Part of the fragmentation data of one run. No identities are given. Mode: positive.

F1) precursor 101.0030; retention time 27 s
{88.0280, 10} {101.0029, 100}

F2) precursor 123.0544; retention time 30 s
{79.0533, 3} {80.0481, 4} {88.0232, 4} {95.0477, 3} {105.0402, 3} {106.0370, 4} {111.0399, 5} {123.0544, 100}

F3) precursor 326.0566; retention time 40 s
{84.0442, 7} {99.0341, 7} {133.0609, 6} {153.1247, 7} {167.8752, 6} {172.9945, 5} {181.0652, 6} {186.0491, 5} {191.0241, 6} {195.9643, 5} {197.0610, 6} {205.0173, 6} {211.0355, 5} {215.9707, 10} {239.0262, 6} {243.0131, 5} {263.9950, 6} {266.0359, 5} {267.0223, 6} {272.0510, 10} {275.1108, 5} {285.0871, 5} {294.0438, 7} {300.0511, 6} {303.2122, 5} {305.9854, 5} {318.0369, 7} {326.0566, 100}

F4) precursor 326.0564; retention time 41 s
{142.0253, 7} {145.0624, 9} {149.1240, 8} {180.9248, 11} {187.9850, 10} {199.0613, 7} {206.0416, 8} {211.0644, 7} {213.0921, 9} {218.8636, 11} {218.9703, 8} {231.0410, 10} {247.0331, 8} {248.0187, 8} {250.0804, 7} {263.0429, 7} {264.1171, 6} {270.0159, 7} {275.0303, 9} {278.9309, 8} {279.0507, 9} {288.0599, 18} {290.0991, 8} {304.0544, 10} {305.0111, 8} {310.8963, 7} {312.8510, 13} {326.0544, 100}

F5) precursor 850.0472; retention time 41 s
{144.8983, 7} {185.0422, 6} {185.9514, 7} {217.9605, 5} {244.9189, 5} {245.9397, 5} {247.9322, 6} {288.9294, 5} {292.9223, 5} {325.9258, 8} {344.0210, 6} {408.8130, 5} {451.9321, 5} {516.0380, 5} {543.9772, 5} {607.5396, 6} {654.6768, 12} {655.3574, 8} {655.9200, 7} {655.9750, 11} {663.3969, 6} {675.5411, 6} {694.9974, 6} {708.0905, 8} {751.6233, 6} {807.6208, 5} {808.0029, 100} {809.0018, 13}

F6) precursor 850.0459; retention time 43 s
{148.0553, 10} {236.9601, 12} {366.1440, 9} {399.8861, 10} {412.9861, 15} {450.8195, 15} {451.4000, 13} {475.8718, 11} {493.9805, 13} {506.9687, 10} {563.2103, 9} {563.9709, 18} {567.4545, 9} {583.9893, 12} {584.9703, 9} {665.0788, 9} {675.9832, 15} {680.9114, 9} {755.9103, 14} {759.2094, 11} {775.0164, 12} {805.3697, 9} {807.9042, 11} {807.9958, 100} {809.0142, 40} {810.0007, 22} {812.0021, 9} {850.0464, 47}

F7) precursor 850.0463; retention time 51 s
{175.9871, 5} {217.9553, 5} {245.9365, 7} {259.9595, 5} {268.9253, 4} {291.0670, 4} {298.9304, 4} {451.9493, 5} {486.9968, 5} {511.8301, 6} {521.8215, 4} {543.9496, 5} {563.9876, 4} {564.9512, 5} {583.9812, 8} {599.8485, 5} {656.9611, 5} {675.9871, 9} {676.5918, 4} {676.9842, 6} {692.0592, 8} {695.0024, 6} {700.0154, 4} {808.0001, 100} {808.1650, 4} {809.0108, 27} {810.0255, 5} {850.0519, 22}

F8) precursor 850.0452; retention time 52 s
{175.9894, 8} {185.9527, 9} {204.0086, 9} {235.9800, 8} {245.9362, 15} {246.9119, 8} {295.9326, 10} {401.9642, 13} {411.9375, 8} {455.0778, 10} {543.9672, 10} {564.9608, 11} {583.9720, 11} {585.8436, 10} {614.9398, 12} {628.4724, 12} {635.9488, 8} {675.9738, 8} {676.0181, 8} {693.9036, 9} {730.8587, 10} {793.8739, 8} {806.4785, 8} {807.8478, 9} {808.0059, 100} {809.0118, 32} {810.0353, 10} {850.0396, 28}

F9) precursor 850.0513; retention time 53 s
{137.0510, 7} {151.9688, 6} {175.9872, 7} {210.0498, 6} {291.0518, 6} {299.9269, 8} {429.9092, 5} {447.8289, 10} {459.9948, 7} {461.9393, 6} {542.4344, 5} {543.9642, 9} {554.9261, 6} {564.7670, 8} {632.5350, 10} {655.9722, 6} {675.9816, 18} {677.0021, 5} {677.4180, 9} {689.1565, 7} {733.0449, 6} {755.8740, 6} {807.9247, 11} {807.9988, 100} {809.0007, 24} {810.0128, 7} {810.7330, 7} {850.0551, 28}

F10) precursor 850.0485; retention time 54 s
{243.9357, 6} {288.9505, 6} {291.0729, 5} {292.9331, 6} {302.0523, 6} {305.9856, 11} {365.1278, 8} {399.8773, 12} {431.9549, 8} {451.9532, 16} {513.9818, 9} {543.8727, 9} {545.0627, 6} {552.7233, 4} {582.1116, 4} {584.9836, 6} {638.8742, 7} {675.9388, 7} {675.9905, 12} {676.9766, 9} {693.9729, 6} {740.9140, 8} {807.9958, 100} {808.9514, 12} {808.9943, 15} {816.3681, 5} {834.3310, 10} {850.0480, 39}

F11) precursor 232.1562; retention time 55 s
{85.0273, 48} {119.0101, 9} {125.9840, 10} {130.0844, 5} {141.9861, 11} {152.9493, 10} {158.0079, 10} {167.9602, 5} {173.0800, 15} {180.9985, 6} {192.0026, 11} {204.0766, 16} {213.9601, 7} {232.1537, 100}

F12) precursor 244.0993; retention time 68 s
{85.0978, 7} {120.0791, 61} {121.0757, 16} {131.0488, 6} {149.0557, 8} {162.9810, 8} {164.9667, 4} {166.0409, 7} {166.0850, 100} {167.0709, 6} {171.9240, 5} {173.9850, 12} {180.9835, 14} {182.9841, 7} {184.1289, 8} {184.9681, 5} {193.1097, 5} {195.9698, 7} {197.0073, 8} {197.9603, 8} {200.9688, 6} {202.9750, 13} {216.9708, 5} {217.1640, 6} {217.9984, 8} {218.9910, 8} {220.0277, 9} {222.9602, 5}

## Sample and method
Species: Mus musculus
Instrument: Bruker impact HD (Q-TOF)
Preparation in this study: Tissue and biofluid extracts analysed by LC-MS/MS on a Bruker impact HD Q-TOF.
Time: embryonic day 17.5
Project: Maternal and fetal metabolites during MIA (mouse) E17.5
